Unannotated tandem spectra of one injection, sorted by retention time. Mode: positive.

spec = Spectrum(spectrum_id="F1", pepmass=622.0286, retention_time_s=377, mz=[622.0289, 455.9857, 415.9724, 393.9633, 285.9456, 311.9485, 547.0488, 229.9157, 494.7563, 540.0065, 332.9396, 502.2042, 268.9819, 495.9236, 349.9765, 519.9901, 494.0558, 332.8512, 351.9570, 289.9409, 563.7340, 477.9940, 394.9616, 519.8063, 274.9328, 332.1353, 413.9732, 613.6391, 290.9254, 619.3619, 226.9670, 453.1848, 324.7821], h=[100, 11, 10, 9, 7, 6, 6, 6, 6, 6, 5, 5, 5, 4, 4, 4, 4, 4, 4, 4, 4, 4, 4, 3, 3, 3, 3, 3, 3, 3, 2, 2, 1])

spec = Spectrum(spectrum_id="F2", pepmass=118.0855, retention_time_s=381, mz=[118.0845, 118.1160, 117.9299, 118.2252], h=[100, 18, 8, 3])

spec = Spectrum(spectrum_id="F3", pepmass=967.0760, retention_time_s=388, mz=[922.0168, 849.2032, 262.8293, 923.0102, 227.9368, 371.1607, 638.8107, 647.7272, 244.9347, 494.9802, 744.0861, 472.9348, 662.3939, 925.0578, 545.9920, 677.9718, 714.4364, 761.0485, 926.0479, 927.5600, 565.9607, 851.2206, 889.2370, 760.6082], h=[100, 22, 20, 20, 19, 18, 16, 15, 14, 14, 13, 12, 12, 12, 11, 11, 11, 10, 9, 9, 9, 8, 8, 3])

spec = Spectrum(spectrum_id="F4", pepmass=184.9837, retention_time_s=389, mz=[145.9582, 156.9997, 117.9836, 180.0192, 112.9750, 101.9499, 86.0607, 139.9708, 160.9664, 161.9610, 126.9686, 116.9715, 179.9539, 168.1005], h=[100, 84, 78, 75, 71, 69, 68, 65, 65, 63, 60, 57, 50, 12])

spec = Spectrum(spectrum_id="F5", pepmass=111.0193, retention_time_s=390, mz=[87.0023, 96.0091, 111.0204, 96.9512], h=[100, 77, 53, 43])

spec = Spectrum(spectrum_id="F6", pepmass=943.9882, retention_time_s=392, mz=[943.9987, 889.8221, 768.6003, 612.5154, 687.9916, 919.9858, 393.7250, 602.9991, 469.3513, 619.0823, 807.8005, 724.7180, 735.3944, 613.9971, 924.5328], h=[100, 27, 25, 23, 23, 21, 20, 18, 15, 13, 12, 11, 10, 6, 4])

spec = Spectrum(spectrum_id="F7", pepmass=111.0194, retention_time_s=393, mz=[87.0020, 99.9872, 89.0550, 89.0369, 99.9035, 89.9776], h=[100, 43, 37, 36, 29, 28])

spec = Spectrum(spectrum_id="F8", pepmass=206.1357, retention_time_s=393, mz=[206.1382, 188.1260, 102.0554, 95.0460, 187.1453], h=[100, 22, 16, 16, 12])

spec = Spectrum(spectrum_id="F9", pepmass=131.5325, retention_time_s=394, mz=[99.5130, 122.0201, 113.0172, 109.4416], h=[100, 21, 19, 4])

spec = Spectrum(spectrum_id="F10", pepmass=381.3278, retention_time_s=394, mz=[381.3260, 359.1208, 363.2868, 379.1368, 150.0233, 287.2003, 287.2401], h=[100, 15, 13, 13, 10, 10, 4])

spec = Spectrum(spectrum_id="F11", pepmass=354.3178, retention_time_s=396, mz=[354.3172, 331.3017, 81.0335, 313.9193, 117.0711, 230.1432, 277.2063, 336.9040, 215.1786, 313.2868, 347.8902, 332.3099, 333.3218], h=[100, 68, 36, 25, 23, 22, 22, 20, 20, 20, 18, 18, 17])

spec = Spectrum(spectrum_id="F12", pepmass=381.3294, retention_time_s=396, mz=[381.3253, 363.3198, 221.1494, 127.0290, 286.8538, 275.1586, 175.0915, 357.2691, 322.2852, 269.8470, 286.9394], h=[100, 22, 17, 15, 14, 14, 14, 13, 11, 10, 5])

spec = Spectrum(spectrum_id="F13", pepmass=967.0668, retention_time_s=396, mz=[922.0156, 675.9702, 357.9228, 789.9660, 923.0544, 905.5957, 341.9240, 236.8576, 140.0648, 460.8130, 931.9324, 250.9119, 350.0321, 678.9818, 189.1125, 922.9956, 362.9248, 601.6772, 577.6776, 797.6907, 877.4883, 292.8055, 536.9937, 566.9458, 924.9588, 694.8329], h=[100, 33, 31, 31, 27, 27, 24, 23, 22, 22, 21, 20, 20, 20, 19, 19, 14, 13, 13, 12, 11, 10, 9, 8, 6, 4])

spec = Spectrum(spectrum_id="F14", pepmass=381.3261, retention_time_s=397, mz=[381.3266, 347.2879, 121.1006, 219.9858, 141.9586, 80.9481, 208.8974, 357.0244, 365.3080, 379.3127, 194.8687], h=[100, 29, 26, 20, 17, 15, 13, 12, 9, 9, 3])

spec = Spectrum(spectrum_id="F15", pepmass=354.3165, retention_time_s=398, mz=[331.3108, 332.3031, 313.2943, 111.0595, 97.0492, 278.2003, 313.2115, 107.0522, 295.2823, 335.2910, 352.2177, 272.9140, 352.1949, 302.2648, 183.1363, 193.1894, 337.3519, 295.2390, 325.9899, 83.0831, 80.9441], h=[100, 56, 52, 33, 31, 31, 29, 28, 28, 28, 27, 27, 27, 26, 25, 22, 22, 12, 8, 8, 5])

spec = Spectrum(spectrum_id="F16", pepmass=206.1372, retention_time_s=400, mz=[188.1273, 77.0788, 100.0744, 181.9316, 126.0871], h=[100, 73, 45, 32, 24])

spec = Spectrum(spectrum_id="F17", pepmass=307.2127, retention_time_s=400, mz=[307.2110, 291.2858, 171.0062, 219.0000, 267.9597, 221.0136, 171.9778, 205.1010], h=[100, 30, 25, 20, 20, 18, 17, 16])

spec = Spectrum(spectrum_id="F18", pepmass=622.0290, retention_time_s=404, mz=[622.0314, 540.0072, 558.0197, 133.9251, 248.9150, 487.7154, 225.9252, 498.0021, 367.2629, 227.9905, 413.9738, 414.8009, 427.9270, 411.9890, 396.8550, 597.0227, 299.2525, 415.9671, 581.1428, 500.0968, 388.8525, 556.9828, 455.9858, 472.9771, 541.5095, 393.9639, 477.9916, 490.2218, 567.9399, 312.8302], h=[100, 10, 6, 5, 5, 5, 5, 5, 4, 4, 4, 4, 4, 4, 3, 3, 3, 3, 3, 3, 3, 3, 2, 2, 2, 2, 2, 1, 1, 1])

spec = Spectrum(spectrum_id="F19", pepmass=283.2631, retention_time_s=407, mz=[283.2661, 254.2442, 247.2374, 230.8681, 243.9953, 243.9012, 101.0574], h=[100, 32, 30, 29, 27, 25, 5])

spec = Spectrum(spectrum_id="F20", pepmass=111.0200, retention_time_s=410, mz=[111.0668, 111.0171, 110.0702, 111.0898], h=[100, 97, 91, 88])

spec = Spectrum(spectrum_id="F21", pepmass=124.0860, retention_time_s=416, mz=[124.0855, 124.0358, 124.1780, 123.0869], h=[100, 23, 6, 5])

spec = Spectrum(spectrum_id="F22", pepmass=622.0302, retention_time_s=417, mz=[622.0321, 393.9686, 540.0033, 191.9575, 282.9727, 334.9483, 234.0112, 579.1469, 519.7725, 267.9274, 289.2133, 268.9315, 349.9583, 433.9843, 534.9815, 572.8293, 229.9176, 371.9652, 269.8520, 370.0490, 227.9214, 442.1814, 447.5323, 603.2053, 478.9655, 557.9562, 261.8752, 455.9878, 518.9092, 618.8542, 472.2884], h=[100, 16, 11, 8, 7, 7, 7, 7, 7, 6, 6, 5, 5, 5, 5, 5, 5, 4, 4, 4, 4, 4, 4, 4, 3, 3, 3, 3, 2, 2, 1])

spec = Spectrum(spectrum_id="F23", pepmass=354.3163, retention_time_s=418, mz=[354.3176, 331.2989, 313.2910, 332.3019, 295.2726, 292.2004, 147.0851, 347.7733, 101.0486, 296.2754, 313.2349, 349.3152, 253.2812, 254.9610, 315.0998, 295.1603, 294.1750], h=[100, 70, 26, 23, 22, 19, 19, 18, 17, 16, 16, 15, 15, 13, 13, 11, 5])

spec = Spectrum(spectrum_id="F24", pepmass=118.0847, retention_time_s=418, mz=[118.0845, 117.0660, 117.9586, 118.0234], h=[100, 11, 11, 7])

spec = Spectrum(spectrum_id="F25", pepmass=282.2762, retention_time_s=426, mz=[225.2164, 265.1864, 241.2691, 137.1334, 198.1834, 265.2528, 172.9903, 101.0613, 170.1861, 240.2626, 108.9722], h=[100, 91, 85, 76, 74, 71, 67, 64, 63, 57, 20])

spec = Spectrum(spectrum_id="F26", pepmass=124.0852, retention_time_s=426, mz=[124.0866, 124.0347, 124.4860, 123.0728], h=[100, 10, 8, 6])

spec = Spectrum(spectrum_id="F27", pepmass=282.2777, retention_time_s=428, mz=[282.2762, 99.0754, 223.2117, 265.2544, 208.1396, 139.1465, 135.1090], h=[100, 41, 28, 24, 21, 20, 5])

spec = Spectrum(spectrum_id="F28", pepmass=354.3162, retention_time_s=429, mz=[331.3025, 354.3189, 313.2971, 332.3005, 214.0495, 140.1107, 77.0081, 299.2850, 98.1031, 102.0422, 125.1240, 97.0985, 201.1685, 295.2821, 338.3504, 313.1083, 296.2780, 240.2131, 352.3590, 251.2713, 315.0984], h=[100, 83, 31, 19, 13, 11, 11, 11, 10, 9, 9, 8, 8, 8, 8, 7, 7, 5, 5, 5, 3])

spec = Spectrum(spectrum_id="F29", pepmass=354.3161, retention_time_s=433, mz=[354.3175, 331.3008, 332.3157, 313.2921, 113.0848, 135.1001, 332.3363, 99.0629, 142.0632, 97.0412, 212.1905, 319.2480, 295.2779, 310.3047, 162.9080, 335.2971, 319.3028, 147.0831, 351.8330, 127.0871, 310.8898, 185.8909, 314.7766, 109.1071], h=[100, 81, 12, 12, 11, 10, 10, 7, 7, 7, 7, 7, 7, 7, 7, 6, 6, 5, 5, 4, 3, 3, 2, 2])

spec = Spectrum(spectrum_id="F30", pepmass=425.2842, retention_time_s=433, mz=[425.2849, 185.0753, 295.1910, 294.8581, 185.9984, 327.8227, 385.2740, 305.3109, 383.1189, 198.1076, 375.7709, 365.7983, 385.1942], h=[100, 60, 36, 28, 25, 23, 23, 22, 21, 20, 17, 15, 4])

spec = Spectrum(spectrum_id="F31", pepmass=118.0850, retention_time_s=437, mz=[118.0833], h=[100])

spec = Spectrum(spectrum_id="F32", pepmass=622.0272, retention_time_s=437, mz=[622.0319, 311.9482, 330.1012, 540.0038, 184.0732, 477.9830, 497.7066, 309.9490, 393.9696, 287.9447, 275.9145, 366.6992, 515.8376, 502.8875, 289.9331, 619.4186, 416.7016, 475.9879, 236.0674, 410.7546, 392.0286], h=[100, 13, 11, 11, 11, 9, 8, 8, 8, 7, 6, 6, 6, 5, 5, 5, 5, 5, 4, 4, 4])

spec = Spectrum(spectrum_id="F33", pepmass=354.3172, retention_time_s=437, mz=[331.3019, 354.3132, 313.2932, 99.0621, 147.0843, 80.9460, 115.0589, 192.1538, 334.3066, 117.0766, 314.2845, 198.8684, 332.3147, 338.3405, 267.2513, 331.3919, 99.0479, 309.8772, 258.0872, 99.9773, 332.2802], h=[100, 74, 32, 27, 22, 21, 21, 19, 19, 18, 17, 16, 15, 14, 13, 13, 12, 12, 11, 9, 9])

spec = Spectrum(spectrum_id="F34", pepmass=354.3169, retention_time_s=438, mz=[331.3023, 354.3158, 332.3087, 313.2871, 333.6967, 332.1354, 178.1607, 321.1557, 295.2772, 100.0697, 80.9477, 349.3102, 145.1021, 331.9134, 338.3298, 87.0254, 332.2713, 314.2776, 99.0543, 352.2353, 334.3071, 290.8682, 153.1611, 333.3133, 294.9701, 315.8215, 352.3487, 313.3378, 333.2840, 207.1710, 309.0438, 315.1869], h=[100, 57, 24, 22, 9, 9, 9, 8, 8, 7, 7, 7, 6, 6, 6, 6, 6, 6, 6, 6, 6, 6, 5, 5, 5, 4, 4, 3, 3, 2, 2, 2])

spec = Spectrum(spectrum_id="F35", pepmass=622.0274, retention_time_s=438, mz=[622.0264, 393.9662, 455.9971, 186.9616, 477.9859, 267.9373, 619.4028, 289.9431, 284.8198, 292.9207, 167.9957, 245.9342, 435.1626, 267.1208, 225.9308, 518.0115, 347.2383, 539.9993, 558.0095, 341.0824, 291.8684, 563.1664, 463.1983, 484.1152, 351.9682, 233.9799], h=[100, 15, 14, 11, 10, 8, 8, 8, 8, 8, 7, 7, 6, 6, 6, 6, 5, 5, 5, 5, 5, 4, 3, 3, 3, 2])

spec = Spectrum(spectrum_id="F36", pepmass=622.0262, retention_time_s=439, mz=[622.0289, 329.9540, 474.1949, 288.9312, 226.9298, 333.2516, 309.9557, 331.9763, 287.9419, 270.9157, 177.0393, 268.9268, 351.9515, 555.9467, 393.9405, 558.0070, 619.7515, 334.9234, 581.0038, 312.9429, 619.2426, 620.2963, 513.1569, 537.0819, 588.8118, 150.0595, 272.9124, 539.9915, 494.9904, 452.1952, 573.3617, 248.9687], h=[100, 18, 17, 14, 14, 13, 12, 11, 10, 10, 9, 9, 8, 8, 8, 8, 8, 7, 7, 7, 7, 7, 7, 7, 7, 7, 7, 6, 6, 5, 4, 3])

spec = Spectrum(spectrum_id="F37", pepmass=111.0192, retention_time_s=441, mz=[97.0104, 91.0020, 111.0192, 109.0123], h=[100, 79, 55, 9])

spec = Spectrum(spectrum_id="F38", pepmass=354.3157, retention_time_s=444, mz=[354.3157, 331.2977, 313.2956, 131.0847, 332.3076, 118.0825, 127.0874, 350.3181, 338.3273, 231.2081, 336.3015, 333.3151, 220.8644, 115.9668, 314.2901], h=[100, 32, 17, 13, 12, 10, 9, 8, 7, 7, 6, 6, 6, 6, 5])

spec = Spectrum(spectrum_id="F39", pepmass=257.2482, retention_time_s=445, mz=[97.0596, 112.0826, 233.8940, 235.9457, 253.9086, 98.9193, 251.9074, 234.9063, 213.0850, 215.8953], h=[100, 75, 70, 64, 55, 53, 48, 45, 23, 9])

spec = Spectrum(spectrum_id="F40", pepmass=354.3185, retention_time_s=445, mz=[354.3182, 331.3068, 332.3073, 97.0076, 313.2815, 313.8700, 130.0777, 294.2707, 75.0238, 137.0960, 269.8831, 192.8544, 113.0742, 314.2846, 295.2821, 312.2798, 335.2949, 267.1555, 160.9514, 111.0729], h=[100, 78, 23, 12, 12, 12, 12, 11, 10, 10, 10, 10, 9, 9, 9, 9, 8, 8, 5, 3])

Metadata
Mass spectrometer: maXis
Run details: run type: pooled QC; method: C18 reverse phase, ESI positive, maXis
Title: Children Saliva
Tags: Saliva Childhood Caries Health
